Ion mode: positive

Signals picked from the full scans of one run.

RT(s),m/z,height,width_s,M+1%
1022,608.609,1.3e2,16,-
1022,379.310,1.2e2,37,-
1022,656.559,1.2e2,3,-
1022,536.515,1.7e2,49,-
1022,604.583,1.3e2,3,-
1022,531.446,1.3e2,4,-
1023,340.359,2.1e2,4,-
1023,482.424,1.9e2,11,-
1023,335.283,1.3e2,59,-
1023,339.345,1.4e3,4,-
1023,675.686,1.2e3,3,56
1023,338.791,3.9e2,3,-
1023,338.874,2.8e2,3,-
1023,228.197,2.5e2,3,-
1023,550.530,1.7e2,24,-
1023,576.545,1.6e2,9,-
1023,615.513,1.4e2,25,-
1023,560.506,1.3e2,9,-
1023,700.589,1.2e2,8,-
1023,503.426,1.2e2,6,-
1023,535.494,1.2e2,4,-
1024,321.320,2.0e2,3,-
1024,570.474,2.0e2,27,-
1024,564.544,1.8e2,10,-
1024,573.471,1.6e2,5,-
1024,512.422,1.5e2,44,-
1024,634.621,1.3e2,5,-
1024,648.633,1.3e2,7,-
1024,520.481,1.2e2,17,-
1024,594.599,1.8e2,9,43
1024,586.498,1.6e2,16,-
1024,656.570,1.5e2,6,-
1024,601.506,1.3e2,15,-
1025,526.439,1.8e2,28,-
1025,578.566,1.7e2,10,-
1025,600.504,1.6e2,8,-
1025,556.455,1.4e2,10,-
1025,508.482,1.3e2,17,-
1025,584.507,1.2e2,10,-
1025,507.464,1.2e2,10,-
1025,513.426,1.2e2,33,-
1025,440.367,2.7e2,52,-
1025,485.393,1.5e2,42,-
1025,438.391,1.4e2,30,-
1025,534.495,1.3e2,8,-
1025,480.442,1.2e2,21,-
1026,454.399,2.6e2,4,-
1026,592.581,1.8e2,24,-
1026,562.530,1.7e2,29,-
1026,538.528,1.7e2,21,-
1026,620.616,1.5e2,3,-
1026,510.498,1.3e2,28,-
1026,393.320,1.3e2,11,-
1026,505.444,1.2e2,5,-
1026,396.343,1.7e2,68,-
1026,452.411,1.2e2,12,-
1027,498.410,1.8e2,14,-
1027,612.530,1.3e2,9,-
1027,487.386,1.2e2,41,-
1027,622.622,1.4e2,4,-
1028,410.357,1.7e2,16,-
1028,401.290,1.7e2,12,-
1028,576.547,1.6e2,23,-
1028,594.590,1.7e2,4,-
1028,557.466,1.4e2,30,-
1028,608.610,1.4e2,3,-
1028,684.598,1.2e2,4,-
1029,440.367,2.6e2,28,-
1029,496.460,1.5e2,7,-
1030,606.594,1.8e2,36,-
1030,563.495,1.6e2,5,-
1030,702.555,1.3e2,23,-
1030,519.457,1.3e2,8,-
1030,566.562,1.8e2,39,-
1030,573.478,1.5e2,8,-
1030,531.459,1.4e2,7,-
1031,482.420,1.9e2,9,-
1031,570.472,1.8e2,6,-
1031,580.582,1.6e2,28,-
1031,424.372,1.4e2,17,-
1031,419.328,1.3e2,8,-
1031,535.502,1.2e2,6,-
1031,634.617,1.4e2,5,-
1031,546.482,1.2e2,4,-
1032,594.597,1.7e2,18,-
1032,564.552,1.7e2,5,-
1032,608.604,1.6e2,4,-
1032,556.458,1.4e2,8,-
1032,512.418,1.3e2,9,-
1032,582.599,1.4e2,19,-
1032,507.460,1.2e2,16,-
1033,528.424,2.4e2,65,-
1033,396.340,1.6e2,40,-
1033,646.621,1.4e2,14,-
1034,602.559,1.4e2,9,-
1034,628.546,1.3e2,7,-
1034,571.478,1.5e2,27,-
1034,441.363,1.4e2,3,-
1034,574.532,1.3e2,13,-
1035,484.392,3.0e2,114,-
